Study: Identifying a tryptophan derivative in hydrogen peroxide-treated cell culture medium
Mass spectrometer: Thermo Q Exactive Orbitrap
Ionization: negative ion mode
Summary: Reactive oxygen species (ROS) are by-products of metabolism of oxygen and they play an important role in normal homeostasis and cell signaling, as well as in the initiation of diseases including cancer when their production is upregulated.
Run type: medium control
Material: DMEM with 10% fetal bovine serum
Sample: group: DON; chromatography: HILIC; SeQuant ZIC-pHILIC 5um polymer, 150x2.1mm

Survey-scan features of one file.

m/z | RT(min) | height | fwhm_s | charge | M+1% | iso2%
87.0076 | 11.07 | 2.2e5 | 42 | - | - | -
85.0284 | 11.07 | 2.1e5 | 15 | - | - | -
547.1696 | 11.07 | 1.5e5 | 11 | 1 | 19 | -
162.0755 | 11.07 | 8.8e4 | 18 | - | - | -
93.0447 | 11.07 | 6.0e4 | 16 | - | - | -
141.9793 | 11.07 | 5.6e4 | 12 | - | - | -
205.0520 | 11.07 | 4.9e4 | 16 | - | - | -
445.0832 | 11.07 | 4.8e4 | 16 | - | - | -
163.0344 | 11.07 | 4.4e4 | 16 | - | - | -
546.1736 | 11.07 | 4.0e4 | 10 | - | - | -
217.0024 | 11.07 | 3.1e4 | 10 | - | - | -
179.0118 | 11.07 | 2.8e4 | 12 | - | - | -
71.0017 | 11.07 | 2.8e4 | 10 | - | - | -
150.0520 | 11.07 | 2.7e4 | 9 | - | - | -
165.0769 | 11.07 | 2.7e4 | 26 | - | - | -
140.9806 | 11.07 | 2.6e4 | 7 | - | - | -
299.0986 | 11.07 | 2.5e4 | 6 | - | - | -
215.0906 | 11.10 | 8.8e4 | 7 | - | - | -
231.0619 | 11.10 | 7.5e4 | 13 | - | - | -
186.0513 | 11.10 | 5.3e4 | 13 | - | - | -
116.9274 | 11.10 | 4.5e4 | 16 | - | - | -
100.0555 | 11.10 | 4.0e4 | 21 | - | - | -
154.0964 | 11.10 | 3.7e4 | 13 | - | - | -
154.0272 | 11.10 | 3.5e4 | 16 | - | - | -
250.0437 | 11.10 | 3.5e4 | 6 | - | - | -
89.0388 | 11.10 | 3.1e4 | 16 | - | - | -
163.1108 | 11.10 | 3.1e4 | 19 | - | - | -
109.0396 | 11.12 | 1.8e5 | 35 | - | - | -
188.0557 | 11.12 | 1.5e5 | 10 | - | - | -
228.0616 | 11.12 | 9.0e4 | 10 | - | - | -
288.0760 | 11.12 | 8.3e4 | 9 | - | - | -
189.0527 | 11.12 | 7.2e4 | 10 | - | - | -
133.0509 | 11.12 | 6.8e4 | 16 | - | - | -
332.1218 | 11.12 | 6.8e4 | 12 | - | - | -
240.0617 | 11.12 | 6.2e4 | 10 | - | - | -
108.0114 | 11.12 | 5.6e4 | 12 | - | - | -
348.1044 | 11.12 | 5.6e4 | 10 | - | - | -
110.0349 | 11.12 | 5.5e4 | 27 | - | - | -
122.0348 | 11.12 | 5.3e4 | 21 | - | - | -
93.0177 | 11.12 | 5.3e4 | 6 | - | - | -
186.0778 | 11.12 | 4.8e4 | 15 | - | - | -
118.0400 | 11.12 | 4.8e4 | 19 | - | - | -
150.0663 | 11.12 | 4.4e4 | 24 | - | - | -
108.0192 | 11.12 | 4.3e4 | 27 | - | - | -
281.9228 | 11.12 | 4.3e4 | 9 | - | - | -
279.9256 | 11.12 | 3.4e4 | 12 | - | - | -
99.0440 | 11.12 | 3.1e4 | 27 | - | - | -
190.0727 | 11.12 | 2.9e4 | 25 | - | - | -
95.0240 | 11.12 | 2.8e4 | 30 | - | - | -
138.0662 | 11.12 | 2.7e4 | 32 | - | - | -
119.0361 | 11.12 | 2.6e4 | 12 | - | - | -
84.0080 | 11.14 | 2.2e5 | 33 | - | - | -
361.0074 | 11.14 | 1.5e5 | 19 | - | - | -
204.0169 | 11.14 | 9.7e4 | 12 | - | - | -
306.0767 | 11.14 | 5.6e4 | 18 | - | - | -
126.0314 | 11.14 | 5.4e4 | 10 | - | - | -
323.1104 | 11.14 | 5.3e4 | 12 | - | - | -
337.0890 | 11.14 | 5.2e4 | 11 | - | - | -
404.0999 | 11.14 | 4.4e4 | 9 | - | - | -
360.0113 | 11.14 | 4.3e4 | 16 | - | - | -
232.0590 | 11.14 | 3.5e4 | 12 | - | - | -
277.0606 | 11.14 | 3.3e4 | 6 | - | - | -
244.0268 | 11.14 | 3.3e4 | 10 | - | - | -
206.0140 | 11.14 | 3.1e4 | 15 | - | - | -
163.0353 | 11.14 | 3.1e4 | 18 | - | - | -
185.1539 | 11.14 | 3.0e4 | 56 | - | - | -
386.0896 | 11.14 | 2.7e4 | 6 | - | - | -
458.1653 | 11.14 | 2.4e4 | 5 | - | - | -
146.0887 | 11.16 | 2.3e5 | 7 | 1 | 15 | -
325.1255 | 11.16 | 1.1e5 | 10 | - | - | -
137.1035 | 11.16 | 7.7e4 | 107 | - | - | -
334.1083 | 11.16 | 3.0e4 | 6 | - | - | -
150.0775 | 11.19 | 1.4e5 | 11 | - | - | -
95.9750 | 11.19 | 1.1e5 | 10 | - | - | -
136.0506 | 11.19 | 7.4e4 | 27 | - | - | -
261.0728 | 11.19 | 5.9e4 | 10 | - | - | -
161.0558 | 11.19 | 5.8e4 | 13 | - | - | -
314.1102 | 11.19 | 5.8e4 | 9 | - | - | -
105.0447 | 11.19 | 4.2e4 | 31 | - | - | -
157.0512 | 11.19 | 4.1e4 | 27 | - | - | -
331.0722 | 11.19 | 4.1e4 | 12 | - | - | -
171.0669 | 11.19 | 3.2e4 | 13 | - | - | -
90.0087 | 11.19 | 3.2e4 | 31 | - | - | -
146.1853 | 11.19 | 2.9e4 | 10 | - | - | -
326.2300 | 11.19 | 2.8e4 | 7 | - | - | -
219.0869 | 11.19 | 2.7e4 | 9 | - | - | -
189.0773 | 11.19 | 2.4e4 | 19 | - | - | -
243.0620 | 11.19 | 2.4e4 | 9 | - | - | -
102.0680 | 11.21 | 1.5e5 | 12 | - | - | -
225.9989 | 11.21 | 1.1e5 | 13 | - | - | -
484.1559 | 11.21 | 1.0e5 | 9 | 1 | 18 | -
91.0389 | 11.21 | 9.5e4 | 6 | - | - | -
182.0348 | 11.21 | 7.8e4 | 12 | - | - | -
462.1615 | 11.21 | 7.2e4 | 10 | - | - | -
127.0502 | 11.21 | 6.8e4 | 13 | - | - | -
110.0366 | 11.21 | 6.5e4 | 10 | - | - | -
478.1389 | 11.21 | 6.4e4 | 9 | - | - | -
122.0844 | 11.21 | 5.9e4 | 96 | - | - | -
331.0811 | 11.21 | 5.3e4 | 9 | - | - | -
310.1397 | 11.21 | 5.3e4 | 13 | - | - | -
301.1284 | 11.21 | 4.9e4 | 11 | - | - | -
304.0709 | 11.21 | 4.5e4 | 9 | - | - | -
292.1282 | 11.21 | 3.7e4 | 7 | - | - | -
231.0362 | 11.21 | 3.2e4 | 11 | - | - | -
214.0481 | 11.21 | 3.1e4 | 13 | - | - | -
184.0318 | 11.21 | 2.6e4 | 10 | - | - | -
488.1760 | 11.21 | 2.5e4 | 9 | - | - | -
147.0549 | 11.24 | 2.2e5 | 12 | 1 | 7 | -
157.1225 | 11.24 | 2.1e5 | 247 | - | - | -
202.0158 | 11.24 | 1.3e5 | 13 | - | - | -
324.0937 | 11.24 | 1.2e5 | 12 | 1 | 11 | -
230.0408 | 11.24 | 1.1e5 | 12 | - | - | -
126.0316 | 11.24 | 1.0e5 | 7 | - | - | -
186.0381 | 11.24 | 8.9e4 | 12 | - | - | -
85.0414 | 11.24 | 4.9e4 | 10 | - | - | -
184.0140 | 11.24 | 4.7e4 | 10 | - | - | -
341.1090 | 11.24 | 4.5e4 | 15 | - | - | -
357.1472 | 11.24 | 4.1e4 | 13 | - | - | -
169.0114 | 11.24 | 3.0e4 | 12 | - | - | -
128.0211 | 11.24 | 2.7e4 | 7 | - | - | -
293.0556 | 11.26 | 2.4e5 | 7 | - | - | -
271.0736 | 11.26 | 8.4e4 | 9 | - | - | -
79.9562 | 11.26 | 5.0e4 | 10 | - | - | -
209.0539 | 11.26 | 4.4e4 | 7 | - | - | -
466.1246 | 11.26 | 3.4e4 | 8 | - | - | -
135.0441 | 11.26 | 2.4e4 | 66 | - | - | -
297.9726 | 11.28 | 1.1e5 | 9 | - | - | -
195.0292 | 11.28 | 8.8e4 | 14 | - | - | -
271.0040 | 11.28 | 7.5e4 | 9 | - | - | -
133.0510 | 11.28 | 4.7e4 | 20 | - | - | -
249.0218 | 11.28 | 4.0e4 | 7 | - | - | -
337.0764 | 11.28 | 2.5e4 | 6 | - | - | -
156.0084 | 11.31 | 1.6e5 | 12 | - | - | -
146.0695 | 11.31 | 1.5e5 | 6 | - | - | -
315.0944 | 11.31 | 1.4e5 | 7 | 1 | 9 | -
316.0910 | 11.31 | 1.0e5 | 7 | - | - | -
293.0426 | 11.31 | 8.7e4 | 8 | - | - | -
125.0057 | 11.31 | 4.7e4 | 9 | - | - | -
258.0513 | 11.31 | 4.5e4 | 7 | - | - | -
125.0036 | 11.31 | 3.8e4 | 12 | - | - | -
329.1249 | 11.34 | 1.2e5 | 12 | - | - | -
124.0319 | 11.34 | 5.4e4 | 9 | - | - | -
294.0395 | 11.34 | 5.3e4 | 8 | - | - | -
304.1152 | 11.34 | 3.9e4 | 13 | - | - | -
286.0603 | 11.36 | 2.1e5 | 11 | 1 | 11 | -
145.0612 | 11.36 | 2.1e5 | 8 | - | - | -
307.0737 | 11.36 | 6.3e4 | 20 | - | - | -
305.1120 | 11.36 | 3.6e4 | 9 | - | - | -
295.0931 | 11.36 | 2.9e4 | 11 | - | - | -
316.0781 | 11.39 | 2.0e5 | 11 | 1 | 8 | -
125.8992 | 11.39 | 1.9e5 | 51 | - | - | -
315.0812 | 11.39 | 1.1e5 | 12 | - | - | -
91.0389 | 11.39 | 9.2e4 | 14 | - | - | -
152.0252 | 11.39 | 8.9e4 | 17 | - | - | -
152.0933 | 11.39 | 8.2e4 | 11 | - | - | -
317.0751 | 11.39 | 7.7e4 | 11 | - | - | -
202.0027 | 11.39 | 6.1e4 | 12 | - | - | -
186.0250 | 11.39 | 6.0e4 | 12 | - | - | -
321.0948 | 11.39 | 5.6e4 | 11 | - | - | -
322.0920 | 11.39 | 4.2e4 | 11 | - | - | -
258.0383 | 11.39 | 3.3e4 | 8 | - | - | -
259.0354 | 11.39 | 2.5e4 | 8 | - | - | -
271.0186 | 11.39 | 2.5e4 | 11 | - | - | -
499.1448 | 11.39 | 2.4e4 | 9 | - | - | -
221.8001 | 11.39 | 2.4e4 | 26 | - | - | -
151.0615 | 11.42 | 1.6e5 | 13 | - | - | -
125.8980 | 11.42 | 1.4e5 | 46 | - | - | -
267.0115 | 11.42 | 5.5e4 | 11 | - | - | -
202.9997 | 11.42 | 5.1e4 | 12 | - | - | -
136.8622 | 11.42 | 4.9e4 | 29 | - | - | -
293.0992 | 11.42 | 4.7e4 | 9 | - | - | -
187.0220 | 11.42 | 4.0e4 | 12 | - | - | -
188.9619 | 11.42 | 3.6e4 | 15 | - | - | -
476.1657 | 11.42 | 3.1e4 | 8 | - | - | -
114.9352 | 11.44 | 1.2e5 | 174 | - | - | -
335.1259 | 11.44 | 1.1e5 | 11 | - | - | -
96.9855 | 11.44 | 8.3e4 | 17 | - | - | -
191.0553 | 11.44 | 8.2e4 | 57 | - | - | -
294.0961 | 11.44 | 5.7e4 | 11 | - | - | -
182.0087 | 11.44 | 5.2e4 | 13 | - | - | -
191.0190 | 11.44 | 4.0e4 | 30 | - | - | -
477.1626 | 11.44 | 4.0e4 | 11 | - | - | -
294.0515 | 11.44 | 4.0e4 | 11 | - | - | -
407.0895 | 11.44 | 3.3e4 | 9 | - | - | -
410.0991 | 11.44 | 3.2e4 | 6 | - | - | -
162.9792 | 11.44 | 2.4e4 | 13 | - | - | -
660.2300 | 11.44 | 2.4e4 | 6 | - | - | -
167.0344 | 11.46 | 1.1e5 | 12 | - | - | -
131.0451 | 11.46 | 5.9e4 | 14 | - | - | -
352.0911 | 11.46 | 5.1e4 | 14 | - | - | -
351.0942 | 11.46 | 4.9e4 | 14 | - | - | -
243.0750 | 11.46 | 4.7e4 | 17 | - | - | -
123.9920 | 11.46 | 4.5e4 | 14 | - | - | -
145.9486 | 11.46 | 4.5e4 | 12 | - | - | -
146.9452 | 11.46 | 4.0e4 | 7 | - | - | -
211.0242 | 11.46 | 3.2e4 | 13 | - | - | -
214.8323 | 11.46 | 2.8e4 | 31 | - | - | -
220.1782 | 11.46 | 2.7e4 | 44 | - | - | -
183.0613 | 11.49 | 2.2e5 | 14 | 1 | 13 | -
94.9629 | 11.49 | 1.1e5 | 7 | - | - | -
